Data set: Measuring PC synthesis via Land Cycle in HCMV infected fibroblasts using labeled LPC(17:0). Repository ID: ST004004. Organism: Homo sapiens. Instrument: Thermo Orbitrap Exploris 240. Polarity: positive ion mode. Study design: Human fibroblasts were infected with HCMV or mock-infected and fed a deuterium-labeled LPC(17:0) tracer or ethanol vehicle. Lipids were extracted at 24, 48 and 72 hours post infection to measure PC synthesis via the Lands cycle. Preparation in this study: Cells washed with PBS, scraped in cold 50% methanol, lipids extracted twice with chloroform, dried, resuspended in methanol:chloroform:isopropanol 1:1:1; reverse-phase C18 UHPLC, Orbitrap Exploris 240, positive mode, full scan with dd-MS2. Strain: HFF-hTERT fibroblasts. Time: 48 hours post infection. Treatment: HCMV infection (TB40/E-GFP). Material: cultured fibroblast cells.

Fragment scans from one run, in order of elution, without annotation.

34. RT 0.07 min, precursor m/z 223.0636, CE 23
#MZ	Relative intensity [%]
223.0638	100
198.9659	14
144.9753	13
123.9662	12

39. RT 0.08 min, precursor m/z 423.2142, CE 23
#MZ	Relative intensity [%]
423.2140	100
202.0657	24
55.1029	13
85.7103	12
210.8660	11
109.5622	11
81.1571	11
146.7595	11
87.7385	10
50.7488	10

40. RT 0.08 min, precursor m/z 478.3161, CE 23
#MZ	Relative intensity [%]
55.9174	100
52.9656	99
261.7552	96
232.1809	96
73.0550	94
72.9851	94

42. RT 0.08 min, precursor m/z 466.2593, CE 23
#MZ	Relative intensity [%]
317.8325	100
392.8400	86
71.0863	81
264.9991	77
179.9098	76

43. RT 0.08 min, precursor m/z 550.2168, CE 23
#MZ	Relative intensity [%]
177.8491	100
86.0452	90
318.1502	88
111.9480	86
77.9213	84
86.0388	80

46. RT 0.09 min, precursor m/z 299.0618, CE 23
#MZ	Relative intensity [%]
299.0614	100
225.1274	84
125.8880	77
149.8198	70
103.0693	69
96.9153	69
196.1442	64
109.1372	60

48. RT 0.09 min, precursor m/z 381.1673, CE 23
#MZ	Relative intensity [%]
381.1670	100
278.1641	9
345.3449	9
140.8476	8
340.9275	8
201.0689	8
75.9430	8
131.8906	8
92.8973	7

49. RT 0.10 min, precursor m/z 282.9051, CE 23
#MZ	Relative intensity [%]
233.0618	100
154.0884	98
248.0251	95
87.9878	89
88.9491	85

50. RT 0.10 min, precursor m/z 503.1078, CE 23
#MZ	Relative intensity [%]
299.0619	100
415.0359	47
281.0513	32
91.0763	22
340.9101	22
288.1952	21
465.4402	18

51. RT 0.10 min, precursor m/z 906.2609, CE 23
#MZ	Relative intensity [%]
429.0889	100
355.0694	73
509.4940	64
153.9042	64
356.0706	64
617.9875	63
244.8576	62
581.4003	62
105.0538	60
687.5452	59
396.6832	59
124.0274	58
278.3048	56

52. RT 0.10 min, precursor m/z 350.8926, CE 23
#MZ	Relative intensity [%]
282.9059	100
74.4980	82
200.3008	78
97.8222	73
290.9425	71
96.4276	71
53.4038	70
56.8226	70
51.7714	69
144.6843	67
119.7773	64

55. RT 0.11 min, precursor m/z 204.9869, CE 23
#MZ	Relative intensity [%]
204.9867	100
202.0017	22
91.9135	21
77.0641	19

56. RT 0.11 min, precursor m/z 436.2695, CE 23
#MZ	Relative intensity [%]
323.9907	100
70.9386	95
103.8859	94
213.0839	93

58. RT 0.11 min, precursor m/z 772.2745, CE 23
#MZ	Relative intensity [%]
202.0887	100
80.9480	90
565.8581	63
403.0376	58
550.1356	57
146.1915	55
336.0612	55
189.0011	53
252.9435	53
438.8504	51
414.2196	51

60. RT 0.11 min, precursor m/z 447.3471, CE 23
#MZ	Relative intensity [%]
150.0270	100
429.1457	94
192.0829	86
366.8625	80
274.9026	80
103.8544	79
165.1163	77
154.9299	75
108.9349	66

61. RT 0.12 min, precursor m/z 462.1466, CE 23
#MZ	Relative intensity [%]
185.0125	100
323.1051	94
83.9576	84
266.7009	84
458.7886	83
53.9313	81
72.9269	75
76.9315	75

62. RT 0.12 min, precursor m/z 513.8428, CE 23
#MZ	Relative intensity [%]
148.0699	100
240.1249	88
390.4069	79
428.8311	78
295.1527	77
192.8544	71

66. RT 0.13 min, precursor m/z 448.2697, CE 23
#MZ	Relative intensity [%]
174.6946	100
56.1177	92
104.9485	89
325.9762	86
100.6305	84
62.1352	80
249.4218	80
84.2903	77
211.8758	75

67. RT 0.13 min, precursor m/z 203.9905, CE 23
#MZ	Relative intensity [%]
203.9906	100
91.9383	17
178.9682	16
98.0481	16
112.1076	15
169.1089	15

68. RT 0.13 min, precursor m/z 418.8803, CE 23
#MZ	Relative intensity [%]
109.9167	100
104.7329	88
278.9730	87
89.3447	86
95.6379	84

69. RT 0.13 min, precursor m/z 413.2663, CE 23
#MZ	Relative intensity [%]
413.2662	100
52.0281	21
162.9256	18
71.0352	18
57.0026	17
90.9716	16

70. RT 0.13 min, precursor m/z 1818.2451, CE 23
#MZ	Relative intensity [%]
302.7916	100
198.7179	98
191.0048	96
692.5802	93
299.3754	85
265.1757	85
502.5320	83
544.6088	81

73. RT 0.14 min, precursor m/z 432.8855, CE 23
#MZ	Relative intensity [%]
117.2856	100
278.0324	100
194.7063	98
68.6852	93
108.2878	91
236.2415	81
52.3534	77
75.2532	73

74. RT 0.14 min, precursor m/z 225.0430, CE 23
#MZ	Relative intensity [%]
225.0438	100
67.9721	19

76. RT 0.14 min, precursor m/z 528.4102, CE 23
#MZ	Relative intensity [%]
117.1056	100
215.0016	90
441.1396	88
402.6504	88
193.7663	86

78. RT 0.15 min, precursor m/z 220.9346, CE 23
#MZ	Relative intensity [%]
90.9767	100
181.7186	28
95.6939	26
80.7575	24
52.9454	23

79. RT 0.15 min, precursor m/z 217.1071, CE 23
#MZ	Relative intensity [%]
217.1071	100
155.0705	36

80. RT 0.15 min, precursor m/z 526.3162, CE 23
#MZ	Relative intensity [%]
505.6635	100
273.7795	90
94.9260	81
234.8082	80
482.9474	74
462.9778	71
115.9696	70
397.3616	69
188.0102	69
295.3079	68
207.1405	66
84.0409	65

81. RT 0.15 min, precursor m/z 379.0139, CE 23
#MZ	Relative intensity [%]
217.9729	100
128.0145	94
246.7798	94
120.9955	92
71.9262	90
230.2772	88
173.1105	86
147.1436	83

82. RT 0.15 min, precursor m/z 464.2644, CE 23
#MZ	Relative intensity [%]
314.9748	100
377.2003	96
137.0171	93
93.9086	91
181.9715	90
81.0922	87
